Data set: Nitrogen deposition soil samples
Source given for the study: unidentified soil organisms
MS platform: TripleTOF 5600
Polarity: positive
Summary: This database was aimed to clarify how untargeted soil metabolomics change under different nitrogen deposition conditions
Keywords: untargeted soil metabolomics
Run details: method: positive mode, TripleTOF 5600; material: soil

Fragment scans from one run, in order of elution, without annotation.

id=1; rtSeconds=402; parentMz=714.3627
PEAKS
{714.372, 100%}
{163.075, 63%}
{580.348, 36%}
{147.083, 21%}
{679.309, 17%}
{133.066, 12%}
{121.066, 12%}
{297.101, 11%}
{107.047, 11%}
{189.094, 9%}
{181.088, 9%}
{365.175, 8%}
{107.056, 7%}
{175.075, 6%}
{145.061, 5%}

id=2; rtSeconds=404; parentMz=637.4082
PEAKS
{558.365, 100%}
{445.282, 41%}
{530.366, 22%}
{298.215, 20%}
{296.260, 20%}
{279.233, 18%}
{261.156, 14%}
{287.180, 12%}
{332.200, 11%}
{219.118, 10%}
{80.051, 10%}
{513.330, 9%}
{340.246, 7%}
{145.062, 7%}
{530.344, 7%}
{297.268, 7%}
{291.186, 7%}
{411.290, 6%}
{400.271, 6%}
{292.235, 5%}
{86.097, 5%}
{253.191, 5%}

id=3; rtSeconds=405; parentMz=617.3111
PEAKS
{320.255, 100%}
{558.375, 37%}
{319.244, 27%}
{318.245, 22%}
{558.353, 17%}
{332.187, 13%}
{290.274, 12%}
{298.212, 11%}
{219.111, 11%}
{445.283, 10%}
{256.263, 10%}
{411.305, 9%}
{287.168, 8%}
{599.416, 7%}
{319.298, 7%}
{227.178, 6%}
{530.394, 5%}
{373.249, 3%}
{366.274, 3%}
{349.204, 3%}
{417.272, 3%}
{374.247, 3%}

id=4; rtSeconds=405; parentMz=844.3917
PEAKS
{559.368, 100%}
{558.362, 73%}
{445.286, 16%}
{155.069, 12%}
{320.267, 12%}
{559.328, 10%}
{332.192, 9%}
{844.396, 8%}
{417.288, 8%}
{241.108, 7%}
{531.336, 7%}
{69.034, 6%}
{259.117, 6%}
{320.234, 5%}
{173.075, 5%}
{531.367, 4%}
{445.268, 4%}
{791.481, 3%}
{549.354, 2%}

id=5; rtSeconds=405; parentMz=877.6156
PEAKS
{580.344, 100%}
{581.353, 18%}
{582.351, 16%}
{580.299, 3%}
{558.358, 3%}

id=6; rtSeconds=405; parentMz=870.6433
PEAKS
{558.368, 100%}
{445.285, 15%}
{530.366, 11%}
{332.197, 6%}
{417.285, 5%}
{296.261, 4%}
{575.392, 4%}
{383.301, 4%}
{513.342, 3%}
{298.214, 3%}

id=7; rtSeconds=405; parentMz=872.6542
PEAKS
{558.361, 100%}
{530.365, 15%}
{560.363, 11%}
{559.363, 11%}
{445.277, 8%}
{513.352, 5%}
{531.372, 5%}
{530.402, 4%}
{532.365, 3%}
{602.334, 3%}
{471.189, 3%}
{559.397, 3%}
{417.288, 3%}
{540.365, 2%}
{442.307, 2%}

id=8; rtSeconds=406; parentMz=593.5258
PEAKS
{296.260, 100%}
{279.234, 47%}
{280.265, 12%}
{261.222, 5%}
{297.261, 5%}
{95.086, 4%}
{195.176, 4%}
{109.102, 4%}
{243.211, 4%}
{263.237, 4%}
{81.071, 3%}
{294.266, 3%}
{123.118, 3%}
{278.251, 3%}
{245.230, 2%}
{137.131, 2%}

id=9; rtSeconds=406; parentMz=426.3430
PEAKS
{302.236, 100%}
{89.062, 64%}
{409.317, 60%}
{45.036, 53%}
{101.059, 43%}
{348.234, 40%}
{283.175, 36%}
{334.209, 23%}
{177.106, 23%}
{133.089, 22%}
{135.112, 20%}
{133.103, 15%}
{85.104, 12%}
{167.087, 11%}
{71.087, 4%}

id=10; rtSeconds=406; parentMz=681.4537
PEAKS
{681.456, 100%}
{568.339, 33%}
{201.079, 18%}
{107.088, 17%}
{309.258, 14%}
{241.185, 13%}
{564.363, 12%}
{382.318, 10%}
{370.225, 10%}
{580.365, 8%}
{199.140, 7%}
{354.275, 6%}
{320.256, 6%}
{582.386, 4%}
{142.157, 4%}
{370.236, 3%}
{147.119, 2%}

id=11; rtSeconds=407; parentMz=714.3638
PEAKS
{714.362, 100%}
{223.164, 27%}
{163.074, 25%}
{280.266, 19%}
{107.049, 17%}
{189.093, 15%}
{325.137, 11%}
{269.118, 10%}
{145.064, 9%}
{580.346, 9%}
{487.200, 8%}
{121.063, 8%}
{159.079, 6%}
{263.104, 6%}
{177.090, 5%}
{334.123, 5%}
{291.147, 2%}
{249.143, 2%}
{145.076, 2%}

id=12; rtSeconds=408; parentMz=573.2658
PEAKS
{471.207, 100%}
{67.056, 37%}
{538.377, 24%}
{387.157, 20%}
{245.094, 16%}
{79.056, 16%}
{95.085, 15%}
{369.125, 15%}
{86.094, 14%}
{179.067, 14%}
{233.080, 12%}
{77.037, 11%}
{96.088, 10%}
{290.103, 9%}
{121.032, 9%}
{81.070, 5%}
{105.069, 3%}

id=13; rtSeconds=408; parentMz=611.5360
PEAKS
{280.263, 100%}
{318.241, 68%}
{316.221, 42%}
{245.230, 28%}
{264.240, 21%}
{263.234, 20%}
{281.270, 19%}
{109.100, 12%}
{355.079, 10%}
{224.201, 10%}
{95.086, 10%}
{316.271, 10%}
{181.159, 9%}
{296.253, 8%}
{296.274, 8%}
{280.239, 8%}
{145.063, 5%}
{319.247, 5%}
{179.176, 5%}
{316.249, 5%}
{175.150, 5%}
{298.261, 5%}

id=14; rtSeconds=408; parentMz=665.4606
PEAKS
{647.444, 100%}
{548.389, 17%}
{370.198, 13%}
{266.156, 12%}
{665.470, 11%}
{336.240, 11%}
{449.328, 11%}
{296.263, 9%}
{619.460, 9%}
{368.158, 8%}
{280.266, 7%}
{647.386, 7%}
{580.319, 6%}
{421.290, 5%}
{336.220, 5%}
{280.253, 4%}
{619.434, 4%}
{139.093, 4%}
{548.363, 4%}
{213.162, 4%}
{167.077, 3%}
{246.232, 3%}

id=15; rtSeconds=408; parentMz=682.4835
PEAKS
{647.444, 100%}
{520.386, 17%}
{619.430, 17%}
{336.233, 13%}
{548.364, 10%}
{548.393, 8%}
{548.410, 8%}
{336.215, 8%}
{296.261, 6%}
{266.164, 6%}
{296.243, 5%}
{385.254, 4%}
{682.477, 4%}
{520.374, 3%}
{435.275, 3%}
{351.253, 3%}

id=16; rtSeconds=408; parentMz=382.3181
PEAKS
{318.211, 100%}
{364.213, 21%}
{316.199, 12%}
{365.294, 7%}
{334.201, 4%}
{336.216, 4%}
{89.060, 4%}
{336.232, 3%}
{334.225, 2%}

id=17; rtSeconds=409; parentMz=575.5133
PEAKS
{558.371, 100%}
{280.261, 76%}
{219.111, 25%}
{332.196, 24%}
{530.359, 24%}
{445.289, 23%}
{296.259, 23%}
{261.159, 21%}
{243.213, 15%}
{278.252, 14%}
{263.238, 13%}
{86.098, 13%}
{95.085, 12%}
{261.224, 12%}
{81.071, 12%}
{411.300, 12%}
{245.224, 11%}
{445.260, 10%}
{374.238, 9%}
{233.172, 9%}
{298.211, 8%}
{189.162, 8%}

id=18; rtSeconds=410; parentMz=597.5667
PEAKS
{281.269, 100%}
{280.262, 99%}
{282.269, 46%}
{263.236, 27%}
{264.243, 24%}
{245.222, 15%}
{302.270, 11%}
{246.227, 9%}
{125.091, 9%}
{318.247, 7%}
{302.249, 7%}
{302.302, 7%}
{299.258, 7%}
{297.260, 7%}
{265.242, 6%}
{162.138, 6%}
{161.130, 5%}
{264.231, 5%}
{263.219, 5%}
{136.115, 3%}
{67.055, 3%}
{247.236, 2%}

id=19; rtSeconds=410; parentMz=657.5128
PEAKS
{320.257, 100%}
{360.248, 92%}
{320.245, 57%}
{639.246, 39%}
{639.282, 30%}
{296.264, 17%}
{362.276, 14%}
{319.242, 8%}
{280.258, 7%}
{121.098, 7%}
{316.227, 5%}
{163.075, 4%}

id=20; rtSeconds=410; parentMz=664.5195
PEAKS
{367.253, 100%}
{367.194, 50%}
{349.236, 38%}
{296.264, 35%}
{320.260, 26%}
{367.148, 25%}
{382.275, 23%}
{366.249, 17%}
{348.241, 16%}
{317.210, 10%}
{280.266, 10%}
{318.239, 8%}
{647.479, 7%}
{367.136, 6%}
{69.035, 2%}

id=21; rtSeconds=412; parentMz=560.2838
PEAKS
{279.120, 100%}
{179.065, 73%}
{339.114, 52%}
{307.094, 39%}
{151.042, 36%}
{409.172, 35%}
{215.069, 31%}
{161.061, 28%}
{318.219, 17%}
{133.063, 14%}
{172.047, 13%}
{177.055, 10%}
{147.041, 9%}
{146.069, 9%}
{119.048, 8%}
{57.070, 7%}
{155.084, 6%}
{159.078, 5%}
{281.259, 4%}
{280.263, 4%}
{178.054, 3%}

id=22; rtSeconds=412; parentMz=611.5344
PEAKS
{280.264, 100%}
{316.224, 82%}
{318.239, 32%}
{263.238, 28%}
{281.268, 14%}
{245.227, 11%}
{279.231, 8%}
{355.066, 8%}
{318.254, 6%}
{297.270, 5%}
{133.105, 5%}
{299.274, 4%}
{121.100, 3%}
{147.117, 3%}
{95.085, 3%}
{314.265, 3%}
{111.083, 3%}
{135.119, 3%}
{281.053, 3%}
{264.238, 3%}
{81.070, 3%}
{196.167, 3%}

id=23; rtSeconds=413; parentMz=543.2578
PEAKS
{279.123, 100%}
{179.070, 48%}
{161.060, 30%}
{339.131, 23%}
{215.070, 23%}
{151.037, 22%}
{149.059, 19%}
{307.093, 18%}
{441.188, 15%}
{147.041, 14%}
{318.237, 10%}
{172.057, 9%}
{409.156, 8%}
{351.149, 8%}
{146.071, 8%}
{321.107, 8%}
{85.065, 6%}
{483.176, 6%}
{119.058, 6%}
{163.072, 5%}
{525.301, 3%}
{57.073, 3%}

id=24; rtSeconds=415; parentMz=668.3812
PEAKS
{296.260, 100%}
{279.231, 45%}
{327.244, 24%}
{309.252, 11%}
{633.339, 9%}
{235.205, 8%}
{147.111, 8%}
{274.062, 6%}
{353.260, 5%}
{137.134, 3%}
{235.195, 3%}

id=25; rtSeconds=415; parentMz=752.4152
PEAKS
{457.158, 100%}
{318.239, 68%}
{207.067, 17%}
{457.202, 10%}
{455.223, 10%}
{734.527, 8%}
{297.255, 5%}
{320.252, 3%}

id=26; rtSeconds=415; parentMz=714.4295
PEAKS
{318.242, 100%}
{280.263, 96%}
{163.075, 56%}
{419.186, 50%}
{325.148, 32%}
{307.128, 31%}
{543.273, 25%}
{189.088, 24%}
{107.049, 24%}
{489.219, 23%}
{269.119, 23%}
{411.161, 21%}
{205.087, 20%}
{121.065, 19%}
{296.258, 18%}
{133.064, 16%}
{509.356, 16%}
{119.051, 15%}
{105.072, 14%}
{181.090, 14%}
{159.089, 9%}
{185.090, 5%}

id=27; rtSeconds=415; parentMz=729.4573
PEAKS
{296.259, 100%}
{729.456, 79%}
{279.235, 39%}
{701.470, 29%}
{277.118, 10%}
{297.261, 8%}
{280.266, 5%}

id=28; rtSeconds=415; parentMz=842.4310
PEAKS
{585.246, 100%}
{687.326, 95%}
{705.319, 78%}
{483.181, 42%}
{423.180, 27%}
{321.125, 22%}
{359.138, 22%}
{603.251, 18%}
{137.060, 14%}
{425.187, 14%}
{323.129, 13%}
{825.468, 13%}
{469.154, 10%}
{217.082, 9%}
{359.120, 8%}
{323.115, 8%}
{321.108, 8%}
{308.088, 8%}
{307.104, 8%}
{687.283, 8%}
{583.407, 7%}
{203.072, 6%}

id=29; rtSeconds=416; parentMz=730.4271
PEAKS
{296.258, 100%}
{730.430, 73%}
{695.447, 58%}
{297.254, 47%}
{297.267, 36%}
{280.264, 34%}
{677.422, 31%}
{641.405, 31%}
{318.238, 22%}
{713.443, 21%}
{689.398, 21%}
{677.354, 21%}
{279.229, 17%}
{548.385, 14%}
{435.305, 13%}
{263.240, 10%}
{417.148, 8%}
{417.165, 8%}
{105.070, 6%}
{685.430, 5%}
{159.077, 5%}
{572.361, 5%}

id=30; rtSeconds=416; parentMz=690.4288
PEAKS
{395.185, 100%}
{318.239, 75%}
{395.161, 16%}
{690.422, 14%}
{395.250, 13%}
{100.115, 4%}
{320.262, 2%}

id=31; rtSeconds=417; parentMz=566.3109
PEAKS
{280.265, 100%}
{189.092, 75%}
{163.078, 69%}
{566.313, 65%}
{263.234, 31%}
{333.145, 28%}
{107.049, 24%}
{105.071, 20%}
{147.082, 19%}
{145.065, 19%}
{177.092, 18%}
{231.072, 18%}
{121.064, 13%}
{248.079, 12%}
{237.155, 12%}
{57.073, 12%}
{99.045, 12%}
{93.078, 11%}
{207.102, 6%}
{159.083, 5%}
{143.082, 5%}
{133.057, 4%}

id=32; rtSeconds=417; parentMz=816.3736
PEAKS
{816.362, 100%}
{816.386, 88%}
{296.264, 14%}
{107.048, 12%}
{163.075, 10%}
{145.063, 10%}
{133.062, 5%}

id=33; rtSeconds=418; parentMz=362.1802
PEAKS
{345.150, 100%}
{173.081, 57%}
{282.256, 36%}
{55.056, 20%}
{111.047, 11%}
{81.070, 5%}

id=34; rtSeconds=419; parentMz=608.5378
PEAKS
{296.258, 100%}
{279.229, 32%}
{280.264, 13%}
{127.111, 6%}
{293.208, 6%}
{261.218, 5%}
{263.238, 2%}
{297.272, 2%}
{295.333, 2%}
{295.212, 2%}
{135.118, 2%}
{133.101, 2%}

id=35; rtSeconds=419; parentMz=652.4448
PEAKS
{437.338, 100%}
{318.241, 64%}
{296.261, 34%}
{652.438, 30%}
{497.364, 28%}
{557.392, 19%}
{279.231, 12%}
{419.343, 12%}
{479.333, 10%}
{265.195, 8%}
{293.213, 8%}
{635.411, 7%}
{351.256, 7%}
{269.188, 7%}
{207.176, 6%}
{453.337, 6%}
{280.250, 6%}
{427.314, 6%}
{419.328, 6%}
{231.173, 6%}
{355.337, 6%}
{280.267, 6%}

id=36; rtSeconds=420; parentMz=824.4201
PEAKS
{285.113, 100%}
{483.181, 72%}
{585.244, 70%}
{253.085, 40%}
{687.321, 38%}
{323.126, 31%}
{425.200, 28%}
{280.265, 26%}
{291.101, 21%}
{687.296, 20%}
{824.428, 16%}
{137.060, 14%}
{705.325, 14%}
{603.264, 13%}
{553.221, 12%}
{501.194, 10%}
{359.129, 10%}
{469.186, 8%}
{161.058, 7%}
{687.358, 6%}
{263.238, 6%}
{468.157, 6%}

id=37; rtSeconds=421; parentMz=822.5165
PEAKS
{296.257, 100%}
{323.131, 76%}
{425.195, 75%}
{279.233, 34%}
{291.100, 29%}
{137.057, 13%}
{161.061, 13%}
{259.076, 12%}
{527.323, 11%}
{527.353, 7%}
{261.221, 7%}
{787.499, 5%}
{295.132, 5%}
{544.272, 4%}
{203.092, 4%}
{199.072, 4%}
{232.086, 4%}
{231.074, 4%}
{260.081, 3%}
{278.239, 3%}
{465.192, 3%}
{260.068, 3%}

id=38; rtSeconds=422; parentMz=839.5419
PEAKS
{296.259, 100%}
{279.237, 19%}
{425.192, 6%}
{278.252, 6%}
{261.221, 4%}
{425.178, 3%}
{323.143, 3%}

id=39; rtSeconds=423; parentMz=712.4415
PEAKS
{659.452, 100%}
{296.259, 67%}
{279.242, 59%}
{137.133, 58%}
{149.025, 39%}
{434.287, 37%}
{417.247, 36%}
{205.093, 35%}
{623.329, 35%}
{677.377, 18%}
{291.106, 18%}
{161.140, 18%}
{417.268, 14%}
{95.089, 10%}
{165.130, 9%}
{81.072, 6%}
{280.258, 6%}
{179.142, 5%}
{163.072, 5%}
{133.107, 4%}

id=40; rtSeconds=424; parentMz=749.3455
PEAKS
{431.201, 100%}
{155.072, 99%}
{69.034, 98%}
{241.111, 56%}
{327.139, 52%}
{259.123, 47%}
{345.153, 36%}
{241.093, 15%}
{499.215, 11%}
{81.074, 9%}

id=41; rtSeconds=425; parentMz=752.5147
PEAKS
{455.234, 100%}
{455.312, 55%}
{280.259, 36%}
{279.170, 36%}
{455.345, 30%}
{735.473, 23%}
{296.259, 22%}
{277.223, 14%}
{69.034, 14%}
{263.236, 14%}
{247.171, 13%}
{233.185, 13%}
{177.107, 11%}
{265.158, 9%}
{263.225, 9%}
{89.058, 8%}
{735.498, 8%}
{133.079, 7%}
{221.148, 4%}
{189.159, 4%}
{165.094, 4%}

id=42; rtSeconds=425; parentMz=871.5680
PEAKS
{296.256, 100%}
{323.126, 26%}
{457.218, 24%}
{193.086, 24%}
{576.291, 21%}
{279.231, 14%}
{161.060, 14%}
{527.273, 12%}
{425.203, 9%}
{179.072, 9%}
{425.184, 9%}
{836.451, 9%}
{295.151, 6%}
{457.202, 6%}
{393.162, 5%}
{278.249, 4%}
{263.132, 4%}
{830.557, 4%}
{141.129, 4%}
{163.076, 3%}
{199.076, 2%}
{291.105, 2%}

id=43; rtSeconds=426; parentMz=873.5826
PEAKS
{457.220, 100%}
{576.311, 93%}
{193.084, 71%}
{425.194, 57%}
{323.128, 49%}
{161.059, 35%}
{280.262, 23%}
{291.101, 20%}
{179.070, 17%}
{393.158, 16%}
{295.150, 16%}
{527.259, 15%}
{199.077, 14%}
{296.256, 13%}
{577.324, 8%}
{263.125, 7%}
{426.212, 7%}
{297.261, 7%}
{873.578, 6%}
{458.218, 5%}
{425.232, 5%}
{263.236, 4%}

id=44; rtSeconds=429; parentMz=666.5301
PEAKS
{296.256, 100%}
{351.250, 88%}
{318.241, 83%}
{280.268, 75%}
{279.229, 65%}
{625.375, 39%}
{625.419, 39%}
{341.019, 22%}
{268.260, 13%}
{263.243, 13%}
{649.442, 10%}
{297.259, 7%}
{121.100, 4%}

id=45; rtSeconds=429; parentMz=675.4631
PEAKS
{380.210, 100%}
{675.457, 99%}
{334.206, 94%}
{629.451, 33%}
{657.444, 30%}
{629.484, 29%}
{296.258, 26%}
{629.466, 25%}
{320.260, 18%}
{193.087, 17%}
{280.265, 17%}
{279.247, 17%}
{604.431, 16%}
{397.192, 13%}
{378.276, 13%}
{318.247, 12%}
{380.230, 10%}
{319.245, 9%}
{296.240, 9%}
{146.103, 8%}
{379.235, 6%}
{298.272, 6%}

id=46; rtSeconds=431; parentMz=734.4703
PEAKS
{295.227, 100%}
{277.215, 81%}
{318.241, 64%}
{367.155, 55%}
{423.225, 43%}
{717.329, 24%}
{383.247, 23%}
{717.463, 21%}
{179.142, 18%}
{717.353, 17%}
{373.187, 14%}
{423.205, 14%}
{439.230, 13%}
{681.463, 11%}
{383.238, 10%}
{439.284, 10%}
{421.312, 9%}
{173.078, 8%}
{311.091, 7%}
{121.098, 6%}
{333.180, 6%}
{320.257, 6%}

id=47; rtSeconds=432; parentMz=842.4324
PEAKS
{842.430, 100%}
{161.060, 68%}
{553.217, 64%}
{199.076, 45%}
{321.116, 45%}
{423.177, 45%}
{483.177, 40%}
{687.333, 39%}
{339.120, 38%}
{705.347, 37%}
{393.164, 32%}
{163.075, 31%}
{461.202, 30%}
{585.237, 28%}
{687.300, 27%}
{527.280, 26%}
{179.070, 23%}
{323.134, 23%}
{585.276, 22%}
{526.252, 21%}
{424.193, 19%}
{603.271, 17%}

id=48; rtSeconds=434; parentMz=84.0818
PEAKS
{42.037, 100%}
{41.042, 17%}
{43.057, 10%}
{57.935, 9%}
{68.051, 5%}
{53.004, 2%}
{54.010, 2%}

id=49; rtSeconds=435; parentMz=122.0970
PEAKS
{122.095, 100%}
{79.055, 36%}
{77.038, 35%}
{106.064, 35%}
{107.073, 19%}
{120.076, 10%}
{41.043, 9%}
{92.049, 7%}
{51.026, 7%}
{81.069, 6%}
{78.033, 6%}
{66.052, 6%}
{93.058, 6%}
{53.039, 5%}
{80.049, 5%}
{81.078, 3%}
{65.038, 3%}
{44.061, 3%}
{53.003, 3%}
{94.065, 3%}
{67.054, 2%}
{91.055, 1%}

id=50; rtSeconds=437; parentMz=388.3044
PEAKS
{353.269, 100%}
{251.234, 35%}
{371.106, 26%}
{183.136, 24%}
{95.084, 24%}
{123.122, 19%}
{81.074, 17%}
{233.228, 17%}
{67.058, 13%}
{73.045, 11%}
{121.101, 11%}
{266.998, 11%}
{267.021, 11%}
{153.125, 8%}
{136.922, 8%}
{129.057, 8%}
{261.217, 7%}
{97.066, 7%}
{279.223, 6%}
{335.295, 4%}
{320.255, 4%}
{267.009, 4%}

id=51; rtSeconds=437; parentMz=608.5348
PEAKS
{296.258, 100%}
{279.230, 22%}
{233.226, 8%}
{261.223, 7%}
{243.207, 4%}
{135.116, 4%}
{297.263, 3%}
{169.120, 3%}

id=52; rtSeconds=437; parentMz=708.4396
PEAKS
{708.437, 100%}
{411.156, 18%}
{277.216, 14%}
{105.074, 12%}
{133.088, 7%}
{413.183, 6%}
{318.243, 5%}
{251.102, 5%}

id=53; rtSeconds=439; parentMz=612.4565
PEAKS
{318.239, 100%}
{298.272, 15%}
{281.262, 9%}
{280.271, 3%}
{280.261, 3%}

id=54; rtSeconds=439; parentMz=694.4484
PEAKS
{694.456, 100%}
{419.330, 54%}
{599.395, 48%}
{353.263, 46%}
{261.221, 35%}
{539.373, 34%}
{437.334, 26%}
{479.363, 22%}
{599.380, 20%}
{243.219, 17%}
{505.221, 16%}
{311.243, 16%}
{351.267, 14%}
{311.253, 13%}
{159.113, 11%}
{335.251, 10%}
{296.259, 9%}
{136.066, 8%}
{107.088, 7%}
{419.349, 7%}
{189.162, 5%}
{187.145, 5%}

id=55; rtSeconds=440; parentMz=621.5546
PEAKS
{296.258, 100%}
{308.297, 36%}
{233.227, 26%}
{279.231, 18%}
{324.288, 18%}
{291.270, 15%}
{261.217, 15%}
{109.099, 12%}
{243.214, 12%}
{352.249, 7%}
{95.088, 7%}
{280.264, 7%}
{177.161, 5%}
{293.221, 5%}
{289.258, 5%}
{151.148, 5%}
{149.132, 5%}
{135.114, 5%}
{107.085, 4%}
{161.132, 4%}
{147.116, 4%}
{324.302, 4%}

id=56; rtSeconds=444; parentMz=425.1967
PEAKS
{323.127, 100%}
{291.102, 58%}
{276.072, 38%}
{293.079, 36%}
{263.104, 29%}
{279.187, 13%}
{231.082, 12%}
{100.114, 12%}
{389.340, 12%}
{202.078, 11%}
{277.091, 10%}
{248.081, 9%}
{137.055, 9%}
{107.053, 8%}
{292.117, 7%}
{290.096, 7%}
{259.077, 6%}
{57.077, 5%}
{107.091, 4%}
{83.086, 4%}
{60.084, 3%}
{135.115, 2%}

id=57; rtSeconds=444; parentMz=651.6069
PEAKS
{308.294, 100%}
{291.274, 15%}
{356.349, 13%}
{95.085, 9%}
{133.101, 2%}

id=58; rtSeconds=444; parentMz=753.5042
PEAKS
{298.271, 100%}
{280.264, 54%}
{439.203, 26%}
{281.243, 20%}
{263.233, 13%}
{245.216, 8%}
{167.140, 8%}
{440.211, 4%}
{184.165, 4%}
{207.168, 4%}
{198.180, 4%}
{233.075, 3%}
{384.139, 3%}
{308.287, 2%}
{299.265, 2%}
{107.083, 2%}

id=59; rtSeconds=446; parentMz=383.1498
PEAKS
{233.080, 100%}
{151.075, 93%}
{319.195, 75%}
{149.061, 58%}
{383.144, 51%}
{219.065, 43%}
{277.227, 35%}
{146.120, 32%}
{91.056, 20%}
{159.115, 20%}
{121.063, 17%}
{113.058, 17%}
{105.074, 16%}
{179.031, 14%}
{71.048, 13%}
{119.085, 11%}
{81.072, 9%}
{135.115, 6%}
{79.053, 5%}

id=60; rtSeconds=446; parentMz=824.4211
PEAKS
{687.324, 100%}
{585.260, 95%}
{824.421, 91%}
{483.185, 86%}
{705.324, 69%}
{451.151, 49%}
{424.189, 35%}
{807.517, 33%}
{179.070, 32%}
{161.062, 29%}
{131.049, 26%}
{321.107, 24%}
{705.353, 23%}
{441.183, 20%}
{423.189, 18%}
{323.131, 17%}
{137.060, 17%}
{320.269, 14%}
{553.211, 14%}
{322.128, 10%}
{298.268, 10%}
{297.111, 10%}
